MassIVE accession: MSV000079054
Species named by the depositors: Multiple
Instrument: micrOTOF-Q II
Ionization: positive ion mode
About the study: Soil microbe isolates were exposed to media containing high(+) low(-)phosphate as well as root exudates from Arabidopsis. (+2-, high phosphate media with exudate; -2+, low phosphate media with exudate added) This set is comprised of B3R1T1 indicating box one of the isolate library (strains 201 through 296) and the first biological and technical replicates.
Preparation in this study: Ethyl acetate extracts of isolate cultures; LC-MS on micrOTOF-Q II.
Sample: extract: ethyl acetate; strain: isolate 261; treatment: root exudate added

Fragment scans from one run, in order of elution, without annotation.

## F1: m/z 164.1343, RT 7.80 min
++++ (>50%): 164.1377. ++ (5-20%): 135.0976, 148.1045, 149.1151. + (<5%): 134.0923.

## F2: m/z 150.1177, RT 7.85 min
++++ (>50%): 135.0978. ++ (5-20%): 120.0718, 134.0905, 136.1014.

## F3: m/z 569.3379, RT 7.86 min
++++ (>50%): 158.9621, 226.9537. ++ (5-20%): 294.9359, 322.8612, 391.8565, 527.4257, 567.2832.

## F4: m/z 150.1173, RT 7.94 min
++++ (>50%): 135.1158. ++ (5-20%): 120.0911, 134.1095, 136.1193.

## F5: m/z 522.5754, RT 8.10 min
++++ (>50%): 298.3860, 520.5491.

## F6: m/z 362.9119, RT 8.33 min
++++ (>50%): 158.9570. +++ (20-50%): 250.0521. ++ (5-20%): 359.3661.

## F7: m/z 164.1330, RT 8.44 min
++++ (>50%): 135.0996, 149.1144. ++ (5-20%): 134.0906, 148.1139.

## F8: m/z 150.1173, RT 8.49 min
++++ (>50%): 135.0426. ++ (5-20%): 134.0358, 136.0441.

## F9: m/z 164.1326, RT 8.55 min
++++ (>50%): 135.0427, 149.0528. ++ (5-20%): 134.0362.

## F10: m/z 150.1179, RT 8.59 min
++++ (>50%): 135.0431. ++ (5-20%): 134.0360, 136.0449.

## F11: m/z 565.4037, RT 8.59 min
++++ (>50%): 226.8562. +++ (20-50%): 158.8917. ++ (5-20%): 159.9003, 227.8542, 527.1998. + (<5%): 218.8369, 298.7940, 362.7638, 531.0456.

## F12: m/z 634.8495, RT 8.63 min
++++ (>50%): 226.8542. +++ (20-50%): 158.8931. ++ (5-20%): 362.7871, 565.1795, 577.5778, 591.0737, 613.4080. + (<5%): 298.7896, 611.0901.

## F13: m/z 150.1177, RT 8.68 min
++++ (>50%): 135.0992. +++ (20-50%): 134.0930. ++ (5-20%): 136.1012.

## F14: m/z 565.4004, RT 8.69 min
++++ (>50%): 184.1447, 359.8089, 362.2557, 362.8869, 384.8123, 397.7751, 440.0622, 454.0120, 467.2971, 521.2755, 526.4058, 563.3181.

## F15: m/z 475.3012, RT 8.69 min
++++ (>50%): 143.0933, 202.1068, 285.1699, 297.8472, 311.2968, 327.3235, 333.8491, 353.1410, 366.8585, 368.3501, 394.8562, 396.3143, 402.3270, 427.1861.

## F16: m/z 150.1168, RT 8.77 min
++++ (>50%): 135.0967. ++ (5-20%): 134.0891, 136.0988.

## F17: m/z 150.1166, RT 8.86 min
++++ (>50%): 135.0990. +++ (20-50%): 134.0923. ++ (5-20%): 136.0997.

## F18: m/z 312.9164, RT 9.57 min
++++ (>50%): 294.9166. +++ (20-50%): 276.9073. ++ (5-20%): 163.1102, 210.9099, 237.8743, 258.8943, 260.0586, 260.8854, 274.8933, 277.9033, 291.8991, 295.9263, 297.9263, 308.7136.

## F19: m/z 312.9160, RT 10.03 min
++++ (>50%): 294.9055. +++ (20-50%): 258.8845, 276.8941, 277.8937, 312.9162. ++ (5-20%): 224.8876, 237.8555, 245.8530, 259.8937, 268.8706, 273.8825, 288.8920, 295.9039, 296.9058.
